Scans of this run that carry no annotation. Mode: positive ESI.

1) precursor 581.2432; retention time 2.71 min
strong (>30%): 538.3892 581.2445
medium (5-30%): 184.0740 337.0258 451.2386 520.3801 525.1824
weak (<5%): 147.1161 217.0182 353.2678 355.3257 371.0531 377.2038 393.0880 411.0530 411.2802 411.3191 469.1249 511.2518

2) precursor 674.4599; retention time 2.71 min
strong (>30%): 525.1811 538.3900 581.2427
medium (5-30%): 184.0739 323.1853 337.0235 393.0859 451.2392 469.1191 489.2491 520.3789 545.3182 581.3621 614.1829
weak (<5%): 377.1987 433.1859 511.2581 511.3579 527.3077 579.4174 601.3842 616.1738

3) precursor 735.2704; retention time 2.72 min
strong (>30%): 538.3912 581.2446 674.4636 699.5092
medium (5-30%): 184.0723 267.1203 295.1966 313.2061 323.1840 369.2357 387.2433 393.0838 405.2077 451.2375 469.1161 489.2464 520.3710 525.1802 545.3153 607.4601 616.1801 625.4730

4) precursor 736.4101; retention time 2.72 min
strong (>30%): 736.4133
medium (5-30%): 100.1128 295.1962 313.2050 369.2323 387.2456 405.2086 525.1838 538.3881 581.2447 607.4652 625.4728 674.4617 699.5139 700.5123
weak (<5%): 451.2452 527.2983 545.3101 608.4705 614.1898 626.4698 674.4312

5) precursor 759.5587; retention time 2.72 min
strong (>30%): 429.2538 699.5116
medium (5-30%): 295.1958 313.2055 369.2327 387.2429 607.4624 625.4735 735.4887 736.4118 736.4878
weak (<5%): 461.2788 538.3873 581.2464 608.4675 626.4755 667.4819 674.4526 700.5182 735.2842 757.1344

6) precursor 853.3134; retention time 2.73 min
strong (>30%): 429.2546 659.2908 759.5298 853.3198
medium (5-30%): 217.0183 313.2068 369.2332 625.4763 699.5118
weak (<5%): 295.1966 331.2167 387.2426 461.2834 607.4646 617.1860 667.4863 674.4478 735.4824 736.4146 736.4897 850.6276

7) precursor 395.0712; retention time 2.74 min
strong (>30%): 337.2940 355.2735
medium (5-30%): 201.0444 219.0543 395.0751
weak (<5%): 140.9860 195.1220 319.2750 336.2466 337.1775 355.1616

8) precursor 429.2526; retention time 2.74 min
strong (>30%): 295.1955 313.2058 429.2537
medium (5-30%): 219.0547 331.2166 337.2943 355.2730 369.2328 395.0730
weak (<5%): 191.0215 201.0433 295.1632 319.2797 327.2228 339.2221 351.2220 369.1987 371.0568 387.2418 411.2442 411.3536

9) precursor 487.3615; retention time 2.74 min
strong (>30%): 295.1958 313.2069 429.2526
medium (5-30%): 331.2172 337.2973 355.2745 369.2337 487.3606
weak (<5%): 59.0636 201.0513 312.2268 327.2310 353.2392 371.0544 387.2448 395.0797 411.2437 411.3507 427.0070 427.1986 445.0269 451.2523

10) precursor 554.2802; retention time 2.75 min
strong (>30%): 313.2062 429.2538
medium (5-30%): 295.1947 331.2172 337.2930 369.2348 371.1013 420.1843 487.2068 487.2903 487.3634 552.5079
weak (<5%): 327.2234 353.2333 355.0675 355.2445 360.9394 419.1943 429.3142 445.0160 487.4091 552.5458

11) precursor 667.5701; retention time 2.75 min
strong (>30%): 337.2934 554.2617
medium (5-30%): 313.2053 429.2522 667.5748
weak (<5%): 295.1930 331.2177 336.2941 369.2277 419.1813 420.1864 487.3599 552.5163 607.4592

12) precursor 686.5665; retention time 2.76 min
strong (>30%): 353.2673
medium (5-30%): 413.3085 554.2603 651.5366 669.3354 683.5383 686.5698
weak (<5%): 313.2756 337.2931 352.1575 354.2710 355.2741 371.2659 551.5072 609.4931 612.5023 613.2715 667.5715 669.5430 683.2941

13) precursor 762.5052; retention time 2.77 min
strong (>30%): 432.2281 762.5081
medium (5-30%): 295.1964 313.2061 353.2678 369.2315 413.3110 651.5410 669.3396 686.5698
weak (<5%): 331.2179 387.2422 430.2559 431.2604 551.5104 554.2678 613.2700 625.4692 669.5566 683.5435 699.5126 702.5192

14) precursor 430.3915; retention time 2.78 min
strong (>30%): 296.1985 311.2964 313.2048 314.2096 430.3906
medium (5-30%): 295.1952 332.2225 370.2350
weak (<5%): 100.1111 195.0363 298.2154 311.2625 314.1672 328.2246 331.2191 340.2241 356.2575 369.2418 370.2074 372.0605 388.2470 412.2446

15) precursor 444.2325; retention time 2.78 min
strong (>30%): 311.2953 313.2059 314.2087 430.2575 430.3926
medium (5-30%): 205.9979 296.1991 313.2735 315.1857 328.1807 331.2145 332.2211 370.2329 426.2213 444.2296
weak (<5%): 187.9900 295.2001 310.1697 313.1731 328.2234 369.2261 427.3034

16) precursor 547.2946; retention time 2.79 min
strong (>30%): 217.0186 508.3788
medium (5-30%): 353.2669 488.2849 547.2968
weak (<5%): 184.0731 195.0361 311.2968 313.2083 314.2086 427.0187 430.2569 430.3885 444.2295 444.3354 445.0214 487.0371 487.2858

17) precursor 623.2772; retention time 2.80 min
strong (>30%): 489.2238 563.2620 623.2837
medium (5-30%): 217.0188 232.9830 250.9950 269.0052 311.0162 325.0322 508.3796 547.2990 547.3573
weak (<5%): 148.8892 184.0744 287.0156 293.0051 371.0512 445.0225 488.2894 507.2318 527.2168 545.2568

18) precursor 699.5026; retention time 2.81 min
strong (>30%): 489.2247 563.2618 623.2814 699.5078
medium (5-30%): 269.0052 295.1950 311.0165 313.2051 325.0312 369.2378 387.2429 607.4617 623.3482 623.4168 625.4702 639.3156 657.1758
weak (<5%): 250.9936 287.0172 507.2328 583.2518 639.1665

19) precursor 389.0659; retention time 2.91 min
strong (>30%): 195.0368
medium (5-30%): 116.9688 371.0562 389.0663
weak (<5%): 134.9789 152.9891 329.0096

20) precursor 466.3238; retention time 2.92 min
strong (>30%): 195.0362 466.3307
medium (5-30%): 294.3177 312.3267 371.0562 389.0675 448.3200
weak (<5%): 155.0109 268.9507 310.9998 329.0109 353.0432 392.2950 448.3593

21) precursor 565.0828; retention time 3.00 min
strong (>30%): 371.0558
medium (5-30%): 195.0360 329.0083 369.3536 565.0862
weak (<5%): 268.9505 310.9975 353.0449

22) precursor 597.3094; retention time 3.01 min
strong (>30%): 371.0563
medium (5-30%): 195.0363 310.9974 329.0088 565.0821
weak (<5%): 59.0647 237.0861 268.9487 295.0041 353.0469 537.2198 597.3055

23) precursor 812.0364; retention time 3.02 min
strong (>30%): 618.0082 618.1837 812.0380
medium (5-30%): 371.0570 441.9885 616.1776 617.1838
weak (<5%): 184.0733 329.0079 353.0406 455.2714 515.9022 533.9124 537.2135 549.9147 558.1753 565.0745 575.9595 597.2111 597.3024 597.4489

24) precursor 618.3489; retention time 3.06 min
strong (>30%): 195.0355
medium (5-30%): 441.9872 531.2775 556.2144 559.1691 560.3206 573.3206 618.3423
weak (<5%): 88.0762 161.1325 184.0730 263.1277 357.8934 373.8889 397.2056 411.1796 459.9982 499.1562 500.1593 549.8997 558.1721 616.2398

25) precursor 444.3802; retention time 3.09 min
strong (>30%): 59.0630 265.2541 444.3853
medium (5-30%): 184.0726 196.9657 241.9865 247.2420 265.0016 311.2934 315.1800 427.3038
weak (<5%): 57.0757 165.0915 182.1368 233.1934 256.0013 265.1583 265.1702 265.9998 277.2159 328.2314 399.2552

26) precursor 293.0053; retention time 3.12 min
strong (>30%): 146.8733 148.8892 232.9840 250.9935 269.0051
medium (5-30%): 166.9015 287.0167 293.0032
weak (<5%): 58.0704 99.0910 149.0226 164.8841 192.1156 195.0376 208.1136 208.1442 208.9468 209.1147 234.1060 235.0612 237.1127 251.1496

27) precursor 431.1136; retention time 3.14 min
strong (>30%): 195.0360 237.0835
medium (5-30%): 165.0911 265.2529 339.2906 357.3016 431.1126
weak (<5%): 116.9690 134.9785 247.2430 283.2649 374.3293

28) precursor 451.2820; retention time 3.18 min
strong (>30%): 195.0361 371.0551
medium (5-30%): 59.0643 268.9518 310.9975 329.0069 342.3117 353.0469 367.2832 416.3467 451.2814
weak (<5%): 184.8570 257.1540 285.0102 330.2499 363.2869 371.2435 371.2999 389.2657 409.2499 416.3047 434.3675

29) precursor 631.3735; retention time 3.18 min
strong (>30%): 371.0538 416.3490 451.2839
medium (5-30%): 59.0637 195.0378 268.9532 310.9950 323.1204 329.0073 342.3072 353.0454 363.2876 367.2837 389.2638 409.2630 415.3277 437.1906 451.2358 451.3332 454.3830 532.2822 546.3589

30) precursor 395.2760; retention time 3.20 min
strong (>30%): 327.2908
medium (5-30%): 201.0445 219.0544 253.2535 271.2635 283.2661 345.3019 395.2790
weak (<5%): 140.9869 235.2442 362.3281

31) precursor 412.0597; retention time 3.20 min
strong (>30%): 217.0183 218.0223 327.2895
medium (5-30%): 201.0437 219.0550 253.2545 271.2637 283.2646 345.3029 395.0736 395.2774
weak (<5%): 352.3098 362.3224 395.1713

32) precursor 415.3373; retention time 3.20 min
strong (>30%): 217.0180 218.0228 327.2915
medium (5-30%): 201.0456 219.0554 253.2547 271.2593 283.2608 303.0830 345.3026 395.0731 395.2747 412.0487 415.3388
weak (<5%): 57.0708 119.0850 195.0331 327.2632 330.2437 345.3215 412.2493 412.2894

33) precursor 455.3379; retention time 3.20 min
strong (>30%): 455.3334
medium (5-30%): 217.0182 218.0215 327.2904 395.0724 395.2815 412.0530 415.2101 415.3475
weak (<5%): 219.0490 235.2470 253.2537 261.1163 267.2716 283.2639 301.1405 303.0890 328.2885 345.2849 345.3088 352.3085 415.2624

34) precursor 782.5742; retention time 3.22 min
strong (>30%): 367.2841 427.0133 445.0229 711.2846 782.5734
medium (5-30%): 184.0736 342.9180 431.3886 629.4007 711.4836
weak (<5%): 250.9928 269.0085 329.2440 360.9321 459.0372 463.0314 487.0593 624.4494 629.4656 629.4894 651.5486 711.5756

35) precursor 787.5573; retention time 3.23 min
strong (>30%): 443.2697 711.2861 727.5430 782.5737 787.5630
medium (5-30%): 184.0739 309.2106 327.2216 367.2839 383.2480 427.0133 445.0232 635.5012 653.5103 711.4875
weak (<5%): 360.9310 401.2604 599.5130 653.4888 705.4650 711.5697 782.4948

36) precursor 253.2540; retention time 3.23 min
strong (>30%): 59.0634 116.9683 195.0363
weak (<5%): 88.9372 134.9786 152.9890

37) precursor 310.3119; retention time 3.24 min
strong (>30%): 195.0364 228.2322 310.3109
medium (5-30%): 253.0905 271.2654
weak (<5%): 146.8740 148.8896 209.1259 293.1736

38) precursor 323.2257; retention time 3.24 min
strong (>30%): 310.3116 323.2272
medium (5-30%): 195.0364 228.2340
weak (<5%): 172.1668 217.0156 221.0992 225.1144 253.0861 253.1716 261.1382 262.9821 269.0033 271.1650 271.2143 271.2677 293.1808 309.3352 310.1378 310.2073 310.2548 310.2657

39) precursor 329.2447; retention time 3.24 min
strong (>30%): 310.3105 323.2283 329.2447
medium (5-30%): 195.0361 228.2351
weak (<5%): 57.0720 98.9854 116.9700 169.0586 189.0839 239.1300 243.1288 253.0957 253.1481 269.0037 271.1606 271.2525 271.2757 310.1372 310.2518 310.2781 310.9920

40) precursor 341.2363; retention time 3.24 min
strong (>30%): 323.2273 329.2439 341.2367
medium (5-30%): 195.0389 228.2310 310.3136 329.2931 329.3237
weak (<5%): 71.0856 152.0665 243.1251 257.1451 270.1454 271.2646 310.2371 311.3114 312.2990 323.1086 324.2100

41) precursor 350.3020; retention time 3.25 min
strong (>30%): 323.2267 329.2430 341.2397 350.3066
medium (5-30%): 228.2308 310.3103 329.3004 341.1023 341.2790 341.3022
weak (<5%): 151.0956 195.0375 199.0677 229.1132 271.1584 271.2664 310.2520 323.2432 329.3215 329.3416 341.1624 341.1969

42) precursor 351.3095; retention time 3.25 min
strong (>30%): 351.3095
medium (5-30%): 323.2290 329.2470 341.2382
weak (<5%): 99.0626 148.8909 195.0363 228.2337 232.9860 233.0408 241.1135 250.1551 250.9874 269.0052 277.2704 310.3075 329.2998 333.2944 333.3100 341.1038 341.2041 341.3049

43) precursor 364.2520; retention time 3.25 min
strong (>30%): 323.2286 341.2395 351.3106
medium (5-30%): 329.2462 329.2982 347.3082 350.3083
weak (<5%): 151.0964 250.9936 255.2634 269.0057 277.2752 310.3104 311.0199 341.0936 341.3058 350.2180 350.2775 351.2055 351.2694 359.2560 364.2574

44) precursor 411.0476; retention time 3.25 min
strong (>30%): 217.0188
medium (5-30%): 341.2390 351.3110 411.0483
weak (<5%): 323.2278 329.2431 329.2985

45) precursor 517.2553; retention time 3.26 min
strong (>30%): 217.0174 517.2578
medium (5-30%): 232.9844 250.9921 323.2297 341.2390 351.3112 411.0472
weak (<5%): 146.8737 148.8864 190.9408 195.0456 232.9525 269.0032 329.2379 329.2930 350.3067 352.2089 383.2786 411.2393 435.2997 435.3495

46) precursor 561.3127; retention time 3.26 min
strong (>30%): 217.0182 517.2588
medium (5-30%): 232.9829 250.9954 269.0037 329.2949 351.3055 411.0508 561.3101
weak (<5%): 146.8725 148.8884 287.0151 341.2354 367.2865 435.2471 435.2860 501.1174 501.2958 519.2639 519.2938 535.2689 537.2905

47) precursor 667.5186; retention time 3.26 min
strong (>30%): 217.0182 517.2570 667.5222
medium (5-30%): 269.0056 309.2096 323.2270 327.2210 341.2413 383.2509 411.0495 519.2928
weak (<5%): 283.0278 287.0149 351.3028 367.2796 475.1960 517.3335 561.2660 561.3052 561.3420 561.4045 607.5091

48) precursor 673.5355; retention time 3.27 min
strong (>30%): 517.2568 667.5198
medium (5-30%): 217.0190 269.0057 309.2148 327.2215 329.2436 341.2379 367.2831 411.0457 561.3214 607.4922 673.5303
weak (<5%): 353.2474 383.2454 515.6262 561.3873 561.4894 631.5120 667.3314 667.3952 667.4426

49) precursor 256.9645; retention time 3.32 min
strong (>30%): 173.1287
medium (5-30%): 59.0631 98.9777 164.0792 172.9482 197.1325 214.9519 215.1383 240.1349 256.9663
weak (<5%): 59.0747 60.0839 70.0668 71.9520 127.0862 131.0782 154.9769 156.0746 186.0014 198.9608 215.1169 216.9663

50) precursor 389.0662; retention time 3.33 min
strong (>30%): 195.0361
medium (5-30%): 116.9682 371.0554 389.0654
weak (<5%): 134.9781 152.9888 329.0086

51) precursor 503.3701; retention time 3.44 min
strong (>30%): 445.3678 463.3793 503.3719
medium (5-30%): 195.0356 284.2975 403.3594 417.3746 427.3641 485.3660
weak (<5%): 59.0640 177.0901 217.0175 309.0399 319.2299 333.0433 385.3433 399.3627 428.2943 442.9973 463.1617 463.2258 463.2654

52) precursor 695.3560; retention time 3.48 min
strong (>30%): 637.3094 695.3611
medium (5-30%): 59.0636 580.5405 581.2431
weak (<5%): 327.2321 337.0262 393.0844 408.2549 441.9894 442.9923 501.3752 525.1843 547.2185 555.2641 577.2435 579.5363 619.0128 637.0257 637.1331 637.4157 637.4652

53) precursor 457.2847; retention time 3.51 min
strong (>30%): 309.2799 323.2266 341.2370 457.2845
medium (5-30%): 359.2478 371.3176 397.2635
weak (<5%): 191.0231 195.0344 247.2425 265.2529 314.9869 340.1684 355.2498 367.2499 371.0555 383.2807 388.3445 396.9918 439.2794 439.3811

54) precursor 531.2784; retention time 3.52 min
strong (>30%): 323.2263 341.2367 457.2838 531.2736
medium (5-30%): 119.0857 359.2470 397.2649
weak (<5%): 133.0646 235.1488 243.1014 263.1247 307.1172 309.2780 314.9852 355.2559 396.9932 397.2006 411.1803 429.0418 448.9923 457.3387 471.0598

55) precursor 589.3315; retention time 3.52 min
strong (>30%): 201.0443 395.0731 531.2754 589.3286
medium (5-30%): 59.0632 219.0550 341.2386 457.2857 531.3885 531.4464
weak (<5%): 235.1462 263.1286 307.1188 323.2240 355.2547 397.2032 397.2610 411.1817 427.0102 445.0281 448.9942 572.4205

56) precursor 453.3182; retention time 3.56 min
strong (>30%): 381.2982 393.2993 453.3194
medium (5-30%): 217.0177 259.0661
weak (<5%): 149.0251 195.0337 196.0389 239.1521 269.0054 338.1987 341.3058 356.2136 359.3184 381.2526 382.0036 392.0720 393.0372 393.1104 393.2000 393.2586 412.2296

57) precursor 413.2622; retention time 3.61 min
strong (>30%): 341.3072 413.2674
medium (5-30%): 267.2693 285.2800 359.3180
weak (<5%): 217.0180 218.0224 219.0241 249.2573 250.9924 269.0055 293.0072 301.1414 311.0142 340.2349

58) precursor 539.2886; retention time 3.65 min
strong (>30%): 472.2605 479.2668 539.2863
medium (5-30%): 213.0038 338.2028 341.3058 356.2132 405.2312 454.2515
weak (<5%): 205.9980 336.1912 370.2340 381.2969 387.3026 398.2275 412.2392 419.2437 423.2370 477.7524 483.2499 497.2776 498.2878

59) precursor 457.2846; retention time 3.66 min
strong (>30%): 323.2272 365.3258 457.2850
medium (5-30%): 341.2379 397.2636
weak (<5%): 291.2886 343.3151 347.3134 359.2468 381.3018

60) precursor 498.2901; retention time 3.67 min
strong (>30%): 323.2266 341.2376 365.3256 457.2845
medium (5-30%): 359.2475 397.2656 480.2772 498.2890
weak (<5%): 337.2601 340.1661 355.2661 364.1797 367.2514 381.2765 383.2853 415.2738 445.2867 455.8476 457.2197 457.2394 457.3526 462.2673

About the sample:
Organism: Mus musculus
Study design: Agouti mouse dams were fed control, Mediterranean or western diets before and during pregnancy and lactation. Plasma lipidomics of offspring at about 10 months of age tests whether prenatal diet changes lipid composition and metabolic risk.
This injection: treatment: western diet (maternal); material: plasma; time: 10.4 months of age; method: QTOF positive mode
Project: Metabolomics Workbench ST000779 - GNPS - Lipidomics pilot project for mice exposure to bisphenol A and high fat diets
